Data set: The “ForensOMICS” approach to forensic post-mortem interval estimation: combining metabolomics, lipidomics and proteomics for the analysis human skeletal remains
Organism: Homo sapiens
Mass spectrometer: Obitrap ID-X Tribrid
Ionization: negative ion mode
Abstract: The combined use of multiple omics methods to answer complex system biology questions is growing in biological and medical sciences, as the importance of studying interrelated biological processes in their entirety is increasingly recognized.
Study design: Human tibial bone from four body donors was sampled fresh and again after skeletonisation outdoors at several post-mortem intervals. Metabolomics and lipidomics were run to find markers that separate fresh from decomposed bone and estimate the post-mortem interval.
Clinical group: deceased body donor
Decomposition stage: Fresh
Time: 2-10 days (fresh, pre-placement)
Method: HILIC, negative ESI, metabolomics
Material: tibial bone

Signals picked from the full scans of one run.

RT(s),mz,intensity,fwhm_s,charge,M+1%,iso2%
101,417.1965,6.5e4,5,-,-,-
101,458.2056,5.7e4,7,-,-,-
101,478.2266,5.6e4,5,-,-,-
101,418.9715,2.7e5,6,-,-,-
101,410.2027,2.6e5,7,-,-,-
101,424.2183,2.3e5,8,-,-,-
101,467.2243,2.2e5,6,-,-,-
101,368.1921,2.1e5,5,-,-,-
101,426.1975,2.0e5,8,-,-,-
101,368.0814,1.8e5,5,-,-,-
101,355.2474,1.8e5,4,-,-,-
101,481.2399,1.8e5,5,-,-,-
101,490.2287,1.7e5,6,-,-,-
101,355.1606,1.7e5,6,-,-,-
101,442.2289,1.7e5,9,-,-,-
101,495.2556,1.7e5,8,-,-,-
101,529.2615,1.6e5,6,-,-,-
101,470.2235,1.5e5,6,-,-,-
101,452.2130,1.5e5,9,-,-,-
101,523.2505,1.5e5,4,-,-,-
101,380.9749,1.4e5,5,-,-,-
101,458.2238,1.4e5,6,-,-,-
101,361.1502,1.3e5,5,-,-,-
101,507.2550,1.2e5,6,-,-,-
101,484.2396,1.2e5,6,-,-,-
101,553.2606,1.2e5,6,-,-,-
101,487.2510,1.1e5,4,-,-,-
101,515.2818,1.1e5,9,-,-,-
101,371.1551,1.1e5,6,-,-,-
101,437.2147,1.1e5,11,-,-,-
101,366.1766,1.0e5,6,-,-,-
101,466.2286,1.0e5,5,-,-,-
101,388.1705,9.5e4,4,-,-,-
101,570.3732,9.5e4,4,-,-,-
101,469.2764,9.1e4,8,-,-,-
101,401.1653,8.9e4,4,-,-,-
101,641.3258,8.8e4,9,-,-,-
101,711.3659,8.8e4,5,-,-,-
101,565.2603,8.6e4,3,-,-,-
101,427.1795,8.4e4,2,-,-,-
101,625.4480,8.3e4,3,-,-,-
101,386.2029,8.1e4,11,-,-,-
101,500.2341,7.9e4,4,-,-,-
101,555.3133,7.6e4,11,-,-,-
101,725.4457,7.5e4,5,-,-,-
101,662.3129,7.5e4,5,-,-,-
101,620.3018,7.4e4,2,-,-,-
101,375.2161,7.3e4,6,-,-,-
101,563.2446,7.2e4,4,-,-,-
101,494.9677,7.0e4,4,-,-,-
101,515.2249,6.8e4,3,-,-,-
101,383.1551,6.7e4,3,-,-,-
101,355.2101,6.7e4,5,-,-,-
101,427.2304,6.5e4,7,-,-,-
101,375.1651,6.5e4,7,-,-,-
101,450.1967,6.4e4,6,-,-,-
102,525.2660,2.6e5,8,1,35,-
102,398.2027,2.6e5,8,-,-,-
102,440.2133,2.0e5,6,-,-,-
102,438.1974,1.7e5,7,-,-,-
102,357.1762,1.6e5,7,-,-,-
102,459.2228,1.5e5,5,-,-,-
102,555.2762,1.4e5,6,-,-,-
102,543.2771,1.4e5,6,-,-,-
102,422.2025,1.3e5,6,-,-,-
102,527.2823,1.3e5,10,-,-,-
102,444.2085,1.3e5,9,-,-,-
102,380.1921,1.3e5,7,-,-,-
102,636.3333,1.3e5,6,-,-,-
102,430.2290,1.3e5,8,-,-,-
102,681.3562,1.3e5,6,-,-,-
102,401.2021,1.3e5,6,-,-,-
102,363.1423,1.3e5,5,-,-,-
102,453.2452,1.2e5,8,-,-,-
102,514.3228,1.2e5,5,-,-,-
102,539.2813,1.2e5,8,-,-,-
102,497.3323,1.2e5,6,-,-,-
102,400.2184,1.1e5,8,-,-,-
102,445.2067,1.1e5,4,-,-,-
102,1197.3736,1.0e5,9,-,-,-
102,415.2177,1.0e5,10,-,-,-
102,651.3096,9.5e4,7,-,-,-
102,390.1618,9.5e4,4,-,-,-
102,567.2771,9.5e4,6,-,-,-
102,493.2751,9.1e4,6,-,-,-
102,459.1848,9.0e4,5,-,-,-
102,371.2422,8.9e4,4,-,-,-
102,781.3831,7.1e4,6,-,-,-
102,411.1860,7.0e4,5,-,-,-
102,395.2046,6.3e4,14,-,-,-
102,487.2148,5.6e4,4,-,-,-
102,492.2699,1.5e5,4,-,-,-
102,555.3514,1.5e5,6,-,-,-
102,557.2923,1.4e5,8,-,-,-
102,456.2448,1.4e5,8,-,-,-
102,568.3063,1.2e5,12,-,-,-
102,416.2135,1.2e5,9,-,-,-
102,357.2629,1.1e5,5,-,-,-
102,385.1710,1.0e5,7,-,-,-
102,541.2976,9.8e4,5,-,-,-
102,667.3397,9.7e4,11,-,-,-
102,483.2560,9.6e4,9,-,-,-
102,619.3327,9.0e4,5,-,-,-
102,532.2644,8.9e4,2,-,-,-
102,576.2791,8.8e4,5,-,-,-
102,683.3701,7.9e4,6,-,-,-
102,628.3294,6.1e4,6,-,-,-
102,570.3346,5.3e4,4,-,-,-
103,412.2184,2.2e5,6,-,-,-
103,520.2645,2.1e5,4,-,-,-
103,521.2698,1.4e5,5,-,-,-
103,546.2799,1.2e5,5,-,-,-
103,506.9874,1.1e5,5,-,-,-
103,399.1862,1.1e5,9,-,-,-
103,392.9748,1.1e5,6,-,-,-
103,425.2151,1.1e5,5,-,-,-
103,511.2869,9.8e4,8,-,-,-
103,803.0674,8.7e4,8,-,-,-
103,648.3613,8.5e4,8,-,-,-
103,624.3346,8.0e4,5,-,-,-
103,448.2177,7.1e4,5,-,-,-
103,427.2170,6.8e4,11,-,-,-
103,366.2130,6.4e4,4,-,-,-
103,542.2922,6.4e4,8,-,-,-
103,600.3337,5.4e4,3,-,-,-
103,407.2046,5.2e4,12,-,-,-
104,476.9770,2.7e5,7,-,-,-
104,497.2712,1.9e5,9,-,-,-
104,369.1761,1.9e5,8,-,-,-
104,591.3387,1.8e5,4,1,39,-
104,548.2966,1.8e5,5,-,-,-
104,383.1676,1.7e5,4,-,-,-
104,454.2288,1.6e5,8,-,-,-
104,605.3175,1.6e5,3,1,62,-
104,633.3474,1.4e5,4,-,-,-
104,605.3547,1.4e5,4,-,-,-
104,470.2603,1.4e5,7,-,-,-
104,589.3722,1.3e5,4,-,-,-
104,370.2079,1.2e5,8,-,-,-
104,560.2962,1.1e5,4,-,-,-
104,367.1602,1.0e5,6,-,-,-
104,381.1758,9.1e4,9,-,-,-
104,562.3121,9.0e4,6,-,-,-
104,563.3110,8.6e4,8,-,-,-
104,589.3226,8.6e4,3,-,-,-
104,723.5020,8.4e4,8,-,-,-
104,452.2495,8.2e4,13,-,-,-
104,484.2759,8.0e4,10,-,-,-
104,676.3926,7.6e4,7,-,-,-
104,428.2496,7.2e4,4,-,-,-
104,564.2912,7.1e4,5,-,-,-
104,491.2118,7.0e4,6,-,-,-
104,563.3443,6.7e4,4,-,-,-
104,365.1813,6.7e4,8,-,-,-
104,635.3622,6.6e4,4,-,-,-
104,513.3033,5.3e4,5,-,-,-
104,407.1903,5.3e4,3,-,-,-
104,378.1764,4.8e4,2,-,-,-
104,426.2338,1.8e5,5,-,-,-
104,382.1713,1.8e5,8,-,-,-
104,383.1917,1.7e5,8,-,-,-
104,535.0186,1.4e5,4,-,-,-
104,396.2234,1.4e5,6,-,-,-
104,664.0629,1.3e5,7,-,-,-
104,562.9547,1.3e5,6,-,-,-
104,472.2396,1.2e5,8,-,-,-
104,436.2179,1.2e5,7,-,-,-
104,444.2447,1.2e5,8,-,-,-
104,709.4503,1.2e5,12,-,-,-
104,468.2445,1.1e5,8,-,-,-
104,534.3181,1.1e5,12,-,-,-
104,553.2969,1.1e5,6,-,-,-
104,472.2760,9.8e4,8,-,-,-
104,414.2340,9.7e4,6,-,-,-
104,679.3892,9.3e4,5,-,-,-
104,495.2923,8.1e4,7,-,-,-
104,458.2605,7.9e4,11,-,-,-
104,607.3349,7.8e4,7,-,-,-
104,569.2919,7.4e4,7,-,-,-
104,408.2232,7.1e4,8,-,-,-
104,498.2549,6.6e4,8,-,-,-
104,593.3202,6.6e4,6,-,-,-
104,704.4239,6.4e4,5,-,-,-
104,543.3143,6.3e4,10,-,-,-
104,364.1973,6.2e4,5,-,-,-
104,595.3826,5.6e4,6,-,-,-
104,640.3289,5.6e4,5,-,-,-
104,375.2727,5.5e4,11,-,-,-
104,623.4508,5.4e4,6,-,-,-
104,708.3668,5.2e4,2,-,-,-
104,424.2543,5.0e4,12,-,-,-
105,449.2735,2.3e5,10,1,23,-
105,371.1919,2.0e5,8,-,-,-
105,353.1813,1.7e5,7,-,-,-
105,520.3023,1.5e5,6,1,49,-
105,387.2734,1.4e5,6,-,-,-
105,397.2072,1.4e5,8,-,-,-
105,359.1920,1.3e5,6,-,-,-
105,509.2712,1.3e5,11,-,-,-
105,711.4654,1.2e5,11,-,-,-
105,354.2338,1.2e5,7,-,-,-
105,438.2338,1.1e5,9,-,-,-
105,522.2833,1.1e5,6,-,-,-
105,387.1867,1.0e5,7,-,-,-
105,398.2391,1.0e5,7,-,-,-
105,550.3141,9.9e4,9,-,-,-
105,532.3021,9.5e4,8,-,-,-
105,500.2715,9.3e4,5,-,-,-
105,384.2237,9.1e4,6,-,-,-
105,523.2865,8.9e4,9,-,-,-
105,467.2620,8.4e4,14,-,-,-
105,481.2772,8.4e4,5,-,-,-
105,413.2014,8.2e4,9,-,-,-
105,598.3173,8.1e4,4,-,-,-
105,551.2812,7.9e4,4,-,-,-
105,479.2613,7.8e4,6,-,-,-
105,494.2889,7.7e4,7,-,-,-
105,661.2920,7.1e4,5,-,-,-
105,553.3346,6.4e4,11,-,-,-
105,585.3241,6.3e4,6,-,-,-
105,487.2877,6.3e4,8,-,-,-
105,411.2225,6.2e4,5,-,-,-
105,409.2066,5.3e4,4,-,-,-
105,514.2875,4.6e4,9,-,-,-
105,554.2917,1.2e5,13,-,-,-
105,593.3572,1.2e5,5,-,-,-
105,717.4815,1.1e5,6,-,-,-
105,367.1969,1.0e5,11,-,-,-
105,564.3301,1.0e5,8,-,-,-
105,594.3218,9.7e4,12,-,-,-
105,401.2385,8.6e4,9,-,-,-
105,611.3110,8.6e4,11,-,-,-
105,381.2124,8.3e4,12,-,-,-
105,388.2187,8.2e4,15,-,-,-
105,548.3338,7.8e4,11,-,-,-
105,556.3077,6.7e4,6,-,-,-
105,426.2701,6.2e4,8,-,-,-
105,690.3731,5.8e4,4,-,-,-
105,648.4013,5.6e4,5,-,-,-
105,398.2752,4.5e4,6,-,-,-
106,440.2494,1.3e5,8,-,-,-
106,373.2075,1.3e5,9,-,-,-
106,385.2075,1.2e5,7,-,-,-
106,420.2816,7.4e4,15,-,-,-
106,412.2549,7.1e4,8,-,-,-
106,384.2477,6.2e4,11,-,-,-
106,634.3830,6.0e4,5,-,-,-
106,482.2595,5.9e4,11,-,-,-
106,388.2064,5.3e4,6,-,-,-
106,358.1967,4.6e4,8,-,-,-
106,355.1968,1.9e5,12,-,-,-
106,552.3100,1.4e5,7,-,-,-
106,369.2135,1.3e5,11,-,-,-
106,536.2986,1.1e5,8,-,-,-
106,447.2582,9.5e4,9,-,-,-
106,459.0063,9.1e4,5,-,-,-
106,582.3194,8.0e4,8,-,-,-
106,622.3534,7.9e4,11,-,-,-
106,538.2958,7.6e4,8,-,-,-
106,435.2006,6.8e4,6,-,-,-
106,509.3071,6.5e4,8,-,-,-
106,611.3797,6.2e4,5,-,-,-
106,387.2235,6.0e4,5,-,-,-
106,379.1968,5.9e4,4,-,-,-
106,529.3356,5.9e4,5,-,-,-
106,642.3795,5.2e4,4,-,-,-
106,526.2914,5.1e4,5,-,-,-
106,636.3651,4.5e4,8,-,-,-
106,391.1958,4.5e4,4,-,-,-
107,415.2544,1.3e5,8,-,-,-
107,536.3357,1.0e5,7,-,-,-
107,444.2810,1.0e5,5,-,-,-
107,579.3425,8.3e4,8,-,-,-
107,551.3170,7.8e4,6,-,-,-
107,454.2653,7.6e4,12,-,-,-
107,522.3199,7.2e4,8,-,-,-
107,718.4831,6.3e4,5,-,-,-
107,429.2330,6.1e4,11,-,-,-
107,662.9484,6.0e4,6,-,-,-
107,605.3925,5.7e4,8,-,-,-
108,397.2436,1.9e5,9,-,-,-
108,489.2121,1.4e5,7,-,-,-
108,463.3252,1.2e5,8,-,-,-
108,625.3609,1.1e5,5,-,-,-
108,361.2368,1.0e5,12,-,-,-
108,596.3356,1.0e5,8,-,-,-
108,413.2385,1.0e5,9,-,-,-
108,639.3770,1.0e5,4,-,-,-
108,369.2489,9.4e4,8,-,-,-
108,537.3392,8.8e4,9,-,-,-
108,540.3087,8.7e4,5,-,-,-
108,599.3044,8.2e4,7,-,-,-
108,724.4310,8.0e4,3,-,-,-
108,597.4208,7.9e4,8,-,-,-
108,664.4312,7.8e4,8,-,-,-
108,650.3808,7.6e4,9,-,-,-
108,625.3281,6.9e4,13,-,-,-
108,582.3574,6.8e4,4,-,-,-
108,650.4157,6.7e4,6,-,-,-
108,639.3426,6.7e4,8,-,-,-
108,673.0699,6.1e4,8,-,-,-
108,621.3854,6.0e4,3,-,-,-
108,695.4373,5.4e4,9,-,-,-
108,518.3245,5.2e4,5,-,-,-
108,395.2784,4.8e4,13,-,-,-
108,867.5803,4.4e4,6,-,-,-
108,499.2377,2.5e5,9,-,-,-
108,401.1209,2.3e5,7,1,21,-
108,433.1260,2.1e5,7,1,24,-
108,719.0905,1.8e5,6,-,-,-
108,539.3568,1.7e5,18,1,34,-
108,577.3230,1.5e5,10,-,-,-
108,537.0956,1.4e5,7,-,-,-
108,399.2227,1.1e5,10,-,-,-
108,447.1959,1.1e5,8,-,-,-
108,565.3314,9.9e4,9,-,-,-
108,413.1177,8.9e4,8,-,-,-
108,395.2279,8.7e4,11,-,-,-
108,649.3792,8.7e4,10,-,-,-
108,653.3593,8.2e4,9,-,-,-
108,559.0223,8.0e4,6,-,-,-
108,463.2677,7.4e4,10,-,-,-
108,652.1073,7.0e4,5,-,-,-
108,481.1045,6.6e4,7,-,-,-
108,369.2626,6.2e4,11,-,-,-
108,550.3513,6.1e4,6,-,-,-
108,511.3249,5.9e4,9,-,-,-
108,551.3489,5.7e4,6,-,-,-
108,531.3003,5.6e4,3,-,-,-
108,377.1934,5.6e4,11,-,-,-
108,696.4359,5.5e4,4,-,-,-
108,724.4678,5.5e4,4,-,-,-
108,535.3636,5.4e4,12,-,-,-
108,371.2276,5.4e4,9,-,-,-
108,532.3398,5.3e4,6,-,-,-
108,711.5040,5.2e4,5,-,-,-
108,411.2006,4.8e4,5,-,-,-
108,468.2809,4.7e4,6,-,-,-
109,566.3257,8.8e4,9,-,-,-
109,363.2332,8.7e4,9,-,-,-
109,513.3413,8.7e4,23,-,-,-
109,689.3226,7.1e4,11,-,-,-
109,637.0877,7.0e4,6,-,-,-
109,569.1003,6.9e4,8,-,-,-
109,557.1990,6.9e4,5,-,-,-
109,608.3359,6.6e4,4,-,-,-
109,377.1599,6.0e4,6,-,-,-
109,651.4127,5.5e4,7,-,-,-
109,792.8572,5.2e4,8,-,-,-
109,359.1461,5.0e4,8,-,-,-
109,558.9996,4.8e4,8,-,-,-
109,631.3080,4.7e4,2,-,-,-
109,660.3980,4.7e4,4,-,-,-
109,499.3257,4.5e4,7,-,-,-
109,582.8780,4.4e4,8,-,-,-
109,623.3424,1.9e5,6,-,-,-
109,643.4411,1.2e5,7,-,-,-
109,363.2525,8.1e4,16,-,-,-
109,378.9165,7.8e4,9,-,-,-
109,635.4031,6.8e4,10,-,-,-
109,481.1445,6.7e4,4,-,-,-
109,567.2246,6.0e4,5,-,-,-
109,707.4359,5.9e4,8,-,-,-
109,449.2115,5.9e4,7,-,-,-
109,667.4074,5.9e4,8,-,-,-
109,713.3122,5.2e4,3,-,-,-
110,431.2631,2.7e5,16,-,-,-
110,651.1034,2.2e5,6,-,-,-
110,469.1082,1.9e5,8,-,-,-
110,645.3239,1.5e5,5,1,39,-
110,395.1282,1.4e5,7,-,-,-
110,440.9957,1.3e5,7,-,-,-
110,383.2403,1.2e5,9,-,-,-
110,429.2477,1.2e5,5,-,-,-
110,659.3398,1.0e5,8,-,-,-
110,472.3121,8.6e4,8,-,-,-
110,413.1575,8.3e4,6,-,-,-
110,609.3277,8.2e4,8,-,-,-
110,445.2432,7.7e4,12,-,-,-
110,550.2025,7.4e4,10,-,-,-
110,361.1982,6.8e4,6,-,-,-
110,427.2541,6.8e4,9,-,-,-
110,720.0937,6.4e4,6,-,-,-
110,443.2486,5.3e4,11,-,-,-
110,498.2915,5.2e4,8,-,-,-
111,487.0013,1.5e5,7,-,-,-
111,373.0435,1.5e5,9,1,38,-
111,604.8692,1.5e5,8,-,-,-
111,637.3584,1.4e5,9,1,39,-
111,501.1137,1.3e5,6,-,-,-
111,531.1029,1.1e5,6,-,-,-
111,463.1156,1.1e5,5,-,-,-
111,610.3519,9.7e4,6,-,-,-
111,599.0900,7.7e4,6,-,-,-
111,584.1195,7.5e4,6,-,-,-
111,500.3073,6.8e4,5,-,-,-
111,626.3486,5.2e4,6,-,-,-
111,525.3409,5.1e4,21,-,-,-
111,589.3587,5.0e4,8,-,-,-
111,429.2698,4.9e4,4,-,-,-
